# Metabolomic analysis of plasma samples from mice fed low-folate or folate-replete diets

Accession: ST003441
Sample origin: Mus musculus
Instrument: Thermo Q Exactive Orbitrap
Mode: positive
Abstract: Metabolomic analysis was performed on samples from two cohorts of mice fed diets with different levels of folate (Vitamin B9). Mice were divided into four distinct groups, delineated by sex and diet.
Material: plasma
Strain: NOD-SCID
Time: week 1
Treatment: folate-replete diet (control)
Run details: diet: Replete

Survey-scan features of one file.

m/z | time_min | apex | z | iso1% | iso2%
306.030 | 9.16 | 1.1e6 | - | - | -
683.404 | 9.16 | 1.0e6 | - | - | -
469.079 | 9.16 | 7.7e5 | - | - | -
822.856 | 9.16 | 7.1e5 | - | - | -
495.075 | 9.16 | 6.9e5 | - | - | -
714.375 | 9.16 | 6.0e5 | - | - | -
247.129 | 9.16 | 6.0e5 | - | - | -
683.496 | 9.16 | 5.1e5 | - | - | -
406.079 | 9.16 | 5.1e5 | - | - | -
323.000 | 9.16 | 4.9e5 | - | - | -
383.115 | 9.16 | 4.8e5 | - | - | -
494.079 | 9.16 | 4.4e5 | - | - | -
826.376 | 9.16 | 4.0e5 | - | - | -
618.181 | 9.16 | 3.5e5 | - | - | -
87.511 | 9.16 | 3.1e5 | - | - | -
385.149 | 9.18 | 9.6e5 | - | - | -
744.776 | 9.18 | 7.5e5 | - | - | -
301.074 | 9.18 | 5.8e5 | - | - | -
751.395 | 9.18 | 5.7e5 | - | - | -
813.681 | 9.18 | 5.6e5 | - | - | -
219.026 | 9.18 | 4.4e5 | - | - | -
790.943 | 9.18 | 4.3e5 | - | - | -
787.208 | 9.18 | 3.2e5 | - | - | -
744.822 | 9.20 | 8.3e5 | - | - | -
180.087 | 9.20 | 7.3e5 | - | - | -
683.175 | 9.20 | 4.5e5 | - | - | -
781.662 | 9.22 | 7.7e5 | - | - | -
87.399 | 9.22 | 6.6e5 | - | - | -
130.044 | 9.24 | 1.1e6 | - | - | -
744.728 | 9.24 | 1.0e6 | - | - | -
780.549 | 9.24 | 9.0e5 | - | - | -
683.131 | 9.24 | 8.6e5 | - | - | -
751.445 | 9.24 | 7.6e5 | - | - | -
144.066 | 9.24 | 4.0e5 | - | - | -
710.830 | 9.26 | 8.7e5 | - | - | -
357.107 | 9.26 | 7.9e5 | - | - | -
822.802 | 9.26 | 7.6e5 | - | - | -
331.111 | 9.26 | 6.6e5 | - | - | -
286.151 | 9.26 | 6.4e5 | - | - | -
968.695 | 9.26 | 5.9e5 | - | - | -
323.095 | 9.26 | 3.2e5 | - | - | -
714.471 | 9.27 | 8.2e5 | - | - | -
750.538 | 9.27 | 6.2e5 | - | - | -
750.095 | 9.27 | 5.6e5 | - | - | -
743.542 | 9.27 | 5.0e5 | - | - | -
239.139 | 9.27 | 4.2e5 | - | - | -
185.032 | 9.29 | 1.1e6 | - | - | -
750.140 | 9.29 | 7.5e5 | - | - | -
147.068 | 9.29 | 7.3e5 | - | - | -
191.040 | 9.29 | 6.8e5 | - | - | -
750.297 | 9.29 | 4.6e5 | - | - | -
653.778 | 9.29 | 4.0e5 | - | - | -
652.255 | 9.31 | 7.6e5 | - | - | -
132.102 | 9.31 | 7.3e5 | - | - | -
750.246 | 9.31 | 6.9e5 | - | - | -
110.027 | 9.31 | 6.4e5 | - | - | -
85.028 | 9.31 | 3.4e5 | - | - | -
868.625 | 9.33 | 8.4e5 | - | - | -
750.441 | 9.33 | 7.8e5 | - | - | -
743.892 | 9.33 | 6.2e5 | - | - | -
750.203 | 9.33 | 5.8e5 | - | - | -
751.493 | 9.33 | 3.9e5 | - | - | -
358.164 | 9.35 | 8.4e5 | - | - | -
744.344 | 9.35 | 7.2e5 | - | - | -
822.910 | 9.35 | 6.2e5 | - | - | -
177.123 | 9.35 | 5.0e5 | - | - | -
165.114 | 9.35 | 3.3e5 | - | - | -
190.119 | 9.37 | 1.1e6 | - | - | -
147.029 | 9.37 | 1.0e6 | - | - | -
744.441 | 9.37 | 9.3e5 | - | - | -
130.056 | 9.37 | 8.4e5 | - | - | -
293.145 | 9.37 | 6.2e5 | - | - | -
225.054 | 9.37 | 3.4e5 | - | - | -
781.911 | 9.39 | 1.2e6 | - | - | -
131.047 | 9.39 | 1.1e6 | - | - | -
791.046 | 9.39 | 8.3e5 | - | - | -
676.219 | 9.39 | 6.2e5 | - | - | -
173.092 | 9.39 | 5.8e5 | - | - | -
708.325 | 9.39 | 5.1e5 | - | - | -
708.135 | 9.39 | 3.9e5 | - | - | -
522.120 | 9.41 | 8.0e5 | - | - | -
130.090 | 9.41 | 6.9e5 | - | - | -
750.392 | 9.41 | 6.8e5 | - | - | -
795.056 | 9.41 | 4.5e5 | - | - | -
800.615 | 9.41 | 4.3e5 | - | - | -
822.751 | 9.41 | 3.1e5 | - | - | -
815.631 | 9.41 | 2.8e5 | - | - | -
126.103 | 9.43 | 7.9e5 | - | - | -
748.390 | 9.43 | 3.9e5 | - | - | -
822.960 | 9.45 | 9.0e5 | - | - | -
714.278 | 9.45 | 8.3e5 | - | - | -
836.609 | 9.45 | 6.4e5 | 1 | 38 | -
147.030 | 9.45 | 3.9e5 | - | - | -
715.711 | 9.45 | 3.8e5 | - | - | -
161.128 | 9.45 | 3.8e5 | - | - | -
126.027 | 9.45 | 3.5e5 | - | - | -
202.180 | 9.45 | 2.5e5 | - | - | -
787.865 | 9.47 | 5.0e5 | - | - | -
130.012 | 9.47 | 4.8e5 | - | - | -
715.758 | 9.47 | 4.8e5 | - | - | -
127.021 | 9.47 | 4.4e5 | - | - | -
173.154 | 9.47 | 3.5e5 | - | - | -
773.075 | 9.49 | 1.1e6 | - | - | -
398.032 | 9.49 | 8.0e5 | - | - | -
108.011 | 9.49 | 7.0e5 | - | - | -
167.048 | 9.49 | 6.6e5 | - | - | -
87.399 | 9.49 | 5.9e5 | - | - | -
145.050 | 9.49 | 5.8e5 | - | - | -
501.066 | 9.49 | 5.1e5 | - | - | -
127.039 | 9.49 | 3.7e5 | - | - | -
376.051 | 9.49 | 2.4e5 | - | - | -
87.055 | 9.51 | 7.7e5 | - | - | -
750.438 | 9.51 | 7.1e5 | - | - | -
681.858 | 9.51 | 7.0e5 | - | - | -
750.487 | 9.51 | 5.8e5 | - | - | -
325.112 | 9.51 | 5.5e5 | - | - | -
676.173 | 9.51 | 4.3e5 | - | - | -
433.331 | 9.51 | 3.1e5 | - | - | -
148.004 | 9.53 | 9.9e5 | - | - | -
523.048 | 9.53 | 8.4e5 | - | - | -
787.913 | 9.53 | 5.6e5 | - | - | -
743.638 | 9.53 | 5.2e5 | - | - | -
714.327 | 9.53 | 4.9e5 | - | - | -
626.079 | 9.53 | 3.4e5 | - | - | -
744.869 | 9.53 | 3.2e5 | - | - | -
904.589 | 9.53 | 3.1e5 | - | - | -
116.034 | 9.53 | 3.0e5 | - | - | -
653.475 | 9.53 | 2.5e5 | - | - | -
84.284 | 9.54 | 4.5e5 | - | - | -
716.238 | 9.56 | 6.7e5 | - | - | -
295.096 | 9.56 | 4.6e5 | - | - | -
219.134 | 9.56 | 3.4e5 | - | - | -
155.043 | 9.58 | 1.1e6 | - | - | -
169.986 | 9.58 | 7.3e5 | - | - | -
104.071 | 9.58 | 6.3e5 | - | - | -
381.079 | 9.58 | 4.1e5 | - | - | -
212.105 | 9.58 | 3.9e5 | - | - | -
716.333 | 9.58 | 3.6e5 | - | - | -
715.805 | 9.58 | 3.0e5 | - | - | -
273.018 | 9.58 | 2.9e5 | - | - | -
822.961 | 9.58 | 2.9e5 | - | - | -
288.119 | 9.58 | 2.6e5 | - | - | -
215.094 | 9.58 | 2.5e5 | - | - | -
614.180 | 9.58 | 2.5e5 | - | - | -
744.632 | 9.60 | 1.1e6 | - | - | -
226.116 | 9.60 | 4.0e5 | - | - | -
714.471 | 9.60 | 3.9e5 | - | - | -
744.486 | 9.60 | 2.9e5 | 3 | 105 | -
708.420 | 9.60 | 2.7e5 | - | - | -
420.015 | 9.60 | 2.7e5 | - | - | -
242.125 | 9.60 | 2.5e5 | - | - | -
681.950 | 9.62 | 4.0e5 | - | - | -
576.192 | 9.62 | 3.6e5 | - | - | -
822.854 | 9.62 | 3.2e5 | - | - | -
87.044 | 9.64 | 2.2e5 | - | - | -
365.207 | 9.64 | 1.9e5 | - | - | -
190.071 | 9.66 | 4.5e5 | - | - | -
653.649 | 9.66 | 3.7e5 | - | - | -
716.376 | 9.66 | 3.4e5 | - | - | -
683.223 | 9.66 | 3.1e5 | - | - | -
212.053 | 9.66 | 3.1e5 | - | - | -
781.762 | 9.70 | 5.4e5 | - | - | -
710.693 | 9.70 | 5.4e5 | - | - | -
683.132 | 9.70 | 2.9e5 | - | - | -
782.064 | 9.70 | 2.6e5 | - | - | -
329.005 | 9.70 | 2.1e5 | - | - | -
652.474 | 9.70 | 1.6e5 | - | - | -
203.053 | 9.72 | 6.4e5 | - | - | -
245.161 | 9.72 | 5.7e5 | - | - | -
681.994 | 9.72 | 3.7e5 | - | - | -
751.444 | 9.72 | 3.3e5 | - | - | -
715.804 | 9.72 | 2.9e5 | - | - | -
202.071 | 9.72 | 2.6e5 | - | - | -
600.617 | 9.72 | 2.6e5 | - | - | -
872.992 | 9.72 | 2.3e5 | - | - | -
241.079 | 9.74 | 4.8e5 | - | - | -
653.606 | 9.74 | 3.1e5 | - | - | -
853.433 | 9.74 | 2.9e5 | - | - | -
607.611 | 9.74 | 2.8e5 | - | - | -
445.165 | 9.74 | 1.9e5 | - | - | -
212.014 | 9.74 | 1.8e5 | - | - | -
606.941 | 9.76 | 5.2e5 | 3 | 99 | -
212.106 | 9.76 | 3.5e5 | - | - | -
823.015 | 9.76 | 3.3e5 | - | - | -
213.094 | 9.76 | 3.2e5 | - | - | -
420.319 | 9.76 | 3.2e5 | - | - | -
708.373 | 9.76 | 2.6e5 | - | - | -
370.355 | 9.76 | 1.9e5 | - | - | -
683.270 | 9.78 | 5.1e5 | - | - | -
968.805 | 9.78 | 3.3e5 | - | - | -
910.406 | 9.78 | 2.5e5 | - | - | -
785.651 | 9.78 | 2.2e5 | - | - | -
74.060 | 9.78 | 1.6e5 | - | - | -
88.039 | 9.80 | 1.1e6 | - | - | -
175.071 | 9.80 | 7.6e5 | - | - | -
84.284 | 9.80 | 4.5e5 | - | - | -
744.870 | 9.80 | 4.3e5 | - | - | -
150.014 | 9.80 | 3.8e5 | - | - | -
79.043 | 9.80 | 3.4e5 | - | - | -
90.066 | 9.80 | 2.1e5 | - | - | -
